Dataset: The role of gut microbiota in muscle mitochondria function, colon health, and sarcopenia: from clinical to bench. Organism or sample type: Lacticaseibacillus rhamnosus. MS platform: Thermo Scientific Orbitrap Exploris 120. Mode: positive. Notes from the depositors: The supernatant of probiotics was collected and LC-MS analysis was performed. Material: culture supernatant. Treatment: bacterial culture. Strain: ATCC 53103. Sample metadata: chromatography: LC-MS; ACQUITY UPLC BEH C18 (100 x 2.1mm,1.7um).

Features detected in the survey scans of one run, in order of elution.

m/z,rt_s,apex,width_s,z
310.1,200,5.3e5,11,-
314.1,200,5.0e5,3,-
604.3,200,4.7e5,5,-
216.1,201,2.7e6,3,-
168.1,201,1.4e6,3,-
638.3,201,6.3e5,3,-
175.1,201,5.2e5,14,-
676.3,201,4.6e5,3,-
283.1,201,4.2e6,4,1
143.1,201,1.2e6,3,-
272.1,201,8.7e5,3,-
147.1,202,4.6e6,3,1
766.9,202,2.5e6,3,1
767.4,202,2.4e6,3,1
711.4,202,1.9e6,3,1
196.1,202,1.8e6,2,-
588.3,202,1.8e6,3,1
711.9,202,1.6e6,3,1
346.2,202,1.2e6,3,1
730.4,202,5.6e5,5,-
739.4,202,5.0e5,5,1
558.3,202,4.7e5,3,-
501.3,202,4.7e5,7,-
189.1,203,1.9e6,3,-
789.4,203,1.2e6,2,-
722.4,203,1.2e6,2,-
722.9,203,9.8e5,3,-
778.0,203,8.5e5,5,-
733.4,203,6.9e5,2,-
778.4,203,6.8e5,3,-
733.9,203,6.3e5,3,-
244.1,203,4.7e5,3,-
320.2,203,1.7e6,2,-
191.0,203,6.8e5,3,-
142.1,203,5.7e5,2,-
316.1,203,4.8e5,5,-
755.4,203,4.6e5,3,-
252.2,204,4.5e6,3,1
821.4,204,1.5e6,3,1
843.5,204,1.4e6,6,1
468.2,204,4.9e5,4,-
225.0,205,7.0e6,3,-
307.0,205,2.4e6,4,-
285.0,205,1.3e6,9,-
510.0,205,1.3e6,8,-
207.0,205,1.2e6,3,-
247.0,205,8.3e5,4,-
741.4,205,6.0e5,5,-
495.0,205,5.5e5,2,-
491.1,205,7.7e6,3,-
322.0,205,7.4e6,3,-
245.0,205,6.9e6,3,-
573.1,205,6.9e6,3,-
256.0,205,6.4e6,3,-
409.1,205,6.1e6,3,-
404.0,205,6.0e6,3,-
655.1,205,5.6e6,3,-
737.1,205,4.8e6,3,-
819.1,205,3.5e6,4,-
389.0,205,2.2e6,3,-
602.1,205,2.2e6,4,-
438.1,205,1.0e6,3,-
336.1,205,1.0e6,2,-
531.0,205,9.9e5,2,-
553.0,205,9.5e5,3,-
471.0,205,9.4e5,3,-
367.0,205,9.0e5,3,-
362.0,205,8.9e5,3,-
595.0,205,7.9e5,2,-
608.0,205,7.4e5,3,-
635.0,205,5.7e5,2,-
575.0,205,4.8e5,6,-
790.0,206,7.8e6,3,1
90.1,206,7.6e6,3,-
486.0,206,6.0e6,3,-
814.0,206,5.9e6,3,1
582.5,206,5.4e6,3,-
872.0,206,5.1e6,3,1
896.0,206,4.5e6,3,1
623.5,206,4.5e6,3,-
541.5,206,3.9e6,3,-
691.0,206,3.4e6,3,-
664.5,206,3.1e6,3,-
1007.0,206,3.1e6,3,1
705.5,206,3.0e6,3,-
954.0,206,2.9e6,3,1
638.0,206,2.8e6,3,-
773.0,206,2.7e6,3,1
594.5,206,2.6e6,3,-
855.0,206,2.6e6,3,-
787.5,206,2.5e6,3,-
553.5,206,2.5e6,3,-
978.0,206,2.5e6,3,1
746.5,206,2.4e6,3,-
756.0,206,2.4e6,4,-
838.0,206,2.4e6,3,1
717.5,206,2.4e6,3,-
720.0,206,2.3e6,3,1
758.5,206,2.2e6,3,-
676.5,206,2.1e6,3,-
674.0,206,2.0e6,4,-
881.5,206,2.0e6,3,-
415.0,206,1.9e6,8,-
802.0,206,1.8e6,3,-
1031.0,206,1.8e6,3,1
583.0,206,1.7e6,3,-
775.5,206,1.7e6,3,-
635.5,206,1.7e6,3,-
592.0,206,1.6e6,5,-
691.5,206,1.5e6,5,-
908.0,206,1.5e6,3,-
729.5,206,1.5e6,3,-
1036.0,206,1.4e6,3,1
922.5,206,1.3e6,3,-
502.0,206,1.3e6,3,-
811.5,206,1.3e6,3,-
852.5,206,1.3e6,3,-
665.0,206,1.3e6,3,-
734.5,206,1.3e6,3,-
624.0,206,1.2e6,3,-
937.0,206,1.2e6,3,-
720.5,206,1.1e6,4,-
773.5,206,1.1e6,4,-
565.5,206,1.1e6,4,-
802.5,206,1.1e6,3,-
554.0,206,1.0e6,4,1
896.5,206,1.0e6,2,-
606.5,206,1.0e6,4,-
638.5,206,1.0e6,4,-
706.0,206,9.8e5,3,-
420.0,206,9.2e5,3,-
636.0,206,8.8e5,3,-
647.5,206,8.4e5,4,-
694.0,206,8.0e5,3,-
911.0,206,7.8e5,3,-
735.0,206,7.7e5,2,-
990.0,206,7.6e5,3,-
776.0,206,7.3e5,2,-
718.0,206,7.1e5,3,-
1118.1,206,6.7e5,3,-
961.0,206,6.6e5,3,-
823.5,206,5.7e5,3,-
858.0,206,5.5e5,3,-
1054.9,206,5.1e5,4,-
925.0,207,6.9e6,3,1
609.0,207,5.0e6,3,1
949.0,207,4.7e6,3,1
527.0,207,4.2e6,4,-
662.0,207,3.9e6,3,-
644.9,207,3.7e6,5,-
726.9,207,3.7e6,5,-
580.0,207,3.6e6,3,-
744.0,207,3.5e6,3,-
568.5,207,2.7e6,4,-
826.0,207,2.6e6,3,-
890.9,207,2.3e6,4,-
920.0,207,2.1e6,3,-
1089.0,207,1.8e6,3,-
473.0,207,1.8e6,5,-
609.5,207,1.8e6,5,-
527.5,207,1.7e6,4,-
797.0,207,1.7e6,3,-
814.5,207,1.7e6,3,-
650.5,207,1.6e6,5,-
732.5,207,1.5e6,4,-
879.0,207,1.5e6,4,-
715.0,207,1.5e6,5,-
391.0,207,1.4e6,5,-
800.0,207,1.4e6,3,-
744.5,207,1.4e6,4,-
785.5,207,1.4e6,3,-
972.9,207,1.3e6,5,-
75.4,207,1.3e6,3,-
1002.0,207,1.3e6,3,-
826.5,207,1.3e6,5,-
761.5,207,1.2e6,3,-
963.5,207,1.2e6,3,-
145.0,207,1.2e6,8,-
951.5,207,1.2e6,3,-
934.5,207,1.2e6,3,-
633.0,207,1.1e6,5,-
703.5,207,1.1e6,5,-
797.5,207,1.1e6,5,-
908.5,207,1.1e6,3,-
661.0,207,9.8e5,6,-
961.5,207,9.7e5,2,-
1043.0,207,9.4e5,2,-
782.4,207,8.6e5,6,-
542.0,207,8.6e5,3,-
771.0,207,8.4e5,4,-
255.0,207,7.9e5,5,-
949.5,207,7.7e5,3,-
84.6,207,7.2e5,3,-
990.5,207,6.8e5,3,-
884.5,207,6.6e5,4,-
756.4,207,6.4e5,7,-
78.1,207,6.1e5,4,-
87.2,207,5.1e5,3,-
743.0,207,4.7e5,5,-
154.1,207,2.2e6,3,-
258.0,207,8.5e5,3,-
176.0,208,3.6e6,3,-
656.0,208,3.4e6,3,-
808.9,208,2.7e6,5,1
738.0,208,2.1e6,3,-
597.5,208,1.2e6,5,-
820.1,208,1.2e6,3,-
621.5,208,1.1e6,5,-
580.5,208,1.1e6,5,-
556.5,208,1.0e6,5,-
550.9,208,9.5e5,6,-
855.5,208,9.3e5,4,-
662.5,208,9.1e5,5,-
685.9,208,8.7e5,4,-
679.5,208,8.4e5,4,-
838.5,208,7.4e5,5,-
233.1,208,6.3e5,3,-
340.0,208,5.6e5,6,-
861.9,208,4.8e5,5,-
757.0,208,4.6e5,5,-
492.0,209,6.6e6,3,-
246.0,209,6.2e6,3,-
410.0,209,5.8e6,3,-
574.0,209,5.4e6,3,-
120.1,209,5.3e6,8,-
250.9,209,3.4e6,9,-
562.9,209,3.0e6,8,-
333.0,209,3.0e6,8,1
497.0,209,2.8e6,7,1
480.9,209,2.7e6,6,-
398.9,209,2.6e6,8,-
579.0,209,1.7e6,7,-
268.0,209,1.6e6,3,-
539.5,209,1.2e6,3,-
286.0,209,1.2e6,3,-
102.1,209,1.2e6,10,-
767.9,209,1.1e6,5,-
674.5,209,1.1e6,5,-
902.1,209,1.1e6,2,-
633.1,209,1.1e6,3,-
715.5,209,1.1e6,3,-
832.9,209,9.9e5,5,-
727.9,209,9.6e5,5,1
305.1,209,9.5e5,2,-
699.3,209,9.4e5,5,-
387.1,209,9.3e5,2,-
668.9,209,7.4e5,5,-
510.4,209,7.3e5,3,-
727.4,209,6.9e5,4,-
645.9,209,6.7e5,7,-
392.0,209,6.7e5,3,-
603.0,209,6.6e5,7,-
951.0,209,6.1e5,5,-
779.9,209,6.0e5,7,-
891.9,209,5.4e5,4,-
675.0,209,5.1e5,7,-
781.3,209,5.0e5,5,-
242.0,209,4.9e5,2,-
633.5,209,4.6e5,5,-
200.1,210,1.3e6,2,-
266.1,210,1.3e6,3,-
520.9,210,7.4e5,3,-
438.9,210,6.7e5,3,-
586.9,210,6.4e5,3,-
177.0,210,6.4e5,3,-
389.2,211,4.5e6,2,1
265.1,211,2.6e6,6,-
598.3,211,1.7e6,3,-
316.9,211,1.6e6,5,-
211.0,211,8.2e5,3,-
274.9,211,8.0e5,3,-
219.1,211,6.2e5,3,-
310.0,211,5.0e5,4,-
504.9,211,4.7e5,4,-
356.9,211,4.6e5,3,-
197.1,211,1.6e6,5,-
234.9,211,1.6e6,3,-
554.3,211,1.2e6,8,1
103.0,211,7.8e5,2,-
168.9,211,4.9e5,4,-
199.1,212,1.5e6,5,-
282.2,212,1.5e6,4,-
525.2,212,6.9e5,3,-
198.1,212,6.8e5,6,-
203.1,212,5.2e5,5,-
227.1,213,1.4e6,3,-
371.2,213,1.1e6,2,-
181.1,213,9.1e5,3,-
395.2,213,7.8e5,5,-
341.2,213,7.2e5,6,-
336.1,213,5.8e5,6,-
144.1,213,2.8e6,3,-
263.1,213,1.4e6,3,-
549.2,213,7.3e5,3,-
527.2,213,7.2e5,3,-
316.1,213,6.1e5,6,-
182.1,214,4.1e6,3,-
388.2,214,2.3e6,5,-
175.1,214,2.2e6,5,-
292.2,214,2.2e6,3,1
430.2,214,1.7e6,3,-
744.4,214,8.0e5,4,1
426.2,214,6.7e5,3,-
330.1,214,6.5e5,3,-
461.2,214,5.8e5,3,-
561.3,214,5.4e5,3,1
501.2,214,4.8e5,3,-
76.0,215,3.7e6,3,-
314.1,215,3.0e6,6,-
301.1,215,2.2e6,3,-
307.1,215,1.6e6,3,1
323.1,215,1.5e6,3,-
266.1,215,1.4e6,3,-
479.2,215,1.3e6,3,1
611.3,215,9.2e5,3,-
749.3,215,9.2e5,3,1
901.4,215,7.6e5,3,1
457.2,215,5.7e5,4,-
576.3,215,3.6e6,4,1
727.3,215,2.6e6,3,1
176.1,215,2.3e6,3,-
801.4,215,1.9e6,4,1
588.2,215,1.7e6,3,1
705.3,215,1.1e6,7,1
319.2,215,7.2e5,3,-
385.2,215,7.0e5,3,-
584.2,215,6.9e5,4,-
624.3,215,6.6e5,5,-
416.2,215,6.0e5,7,-
670.3,215,5.8e5,3,-
513.3,216,6.6e6,3,1
167.1,216,5.3e6,3,-
168.0,216,4.8e6,3,-
394.2,216,4.7e6,4,-
149.0,216,3.3e6,3,-
210.0,216,3.2e6,3,-
204.0,216,3.0e6,4,-
372.2,216,2.8e6,3,1
75.0,216,2.6e6,3,-
544.3,216,2.0e6,3,1
74.0,216,1.8e6,11,-
451.2,216,1.8e6,3,1
196.1,216,1.6e6,3,-
582.2,216,1.6e6,3,-
257.2,216,1.2e6,3,-
375.1,216,1.1e6,3,-
397.0,216,1.1e6,3,-
361.2,216,8.7e5,3,-
604.3,216,6.4e5,5,1
124.0,216,5.4e5,3,-
779.4,216,5.0e5,3,1
635.3,217,7.4e6,3,1
365.1,217,6.8e6,3,1
613.3,217,2.5e6,4,1
247.1,217,2.0e6,3,1
331.1,217,1.4e6,5,-
657.3,217,1.2e6,3,1
291.1,217,8.4e5,3,-
651.2,217,8.0e5,3,1
381.1,217,6.6e5,3,-
683.3,217,6.5e5,3,-
273.1,217,6.2e5,5,-
192.1,217,6.1e5,17,-
360.2,217,5.9e5,3,-
678.3,217,5.6e5,5,-
552.1,217,4.6e5,3,-
230.1,217,2.5e6,3,-
309.1,217,2.3e6,4,-
284.1,217,1.3e6,3,-
755.4,217,1.0e6,3,1
305.1,217,9.1e5,3,-
348.2,217,8.9e5,5,-
225.1,217,8.4e5,4,-
256.1,217,7.2e5,7,-
362.2,217,6.5e5,3,-
853.4,218,5.1e6,4,1
211.1,218,3.8e6,3,1
450.3,218,2.9e6,5,-
216.1,218,2.0e6,3,-
1013.5,218,1.5e6,5,1
300.2,218,9.4e5,3,-
353.1,218,9.2e5,5,-
831.4,218,8.4e5,4,1
331.2,218,7.3e5,3,-
848.4,218,6.6e5,4,1
255.1,218,6.5e5,3,-
302.1,218,5.8e5,8,-
334.2,218,5.4e5,5,-
585.3,218,5.0e5,5,-
753.4,219,3.0e6,3,1
578.3,219,2.8e6,7,-
876.4,219,2.6e6,4,1
499.2,219,2.1e6,3,1
160.1,219,2.0e6,3,-
775.4,219,1.5e6,5,1
556.3,219,1.4e6,4,1
358.2,219,1.4e6,3,-
875.4,219,1.3e6,4,-
412.2,219,1.1e6,3,1
288.2,219,8.3e5,4,-
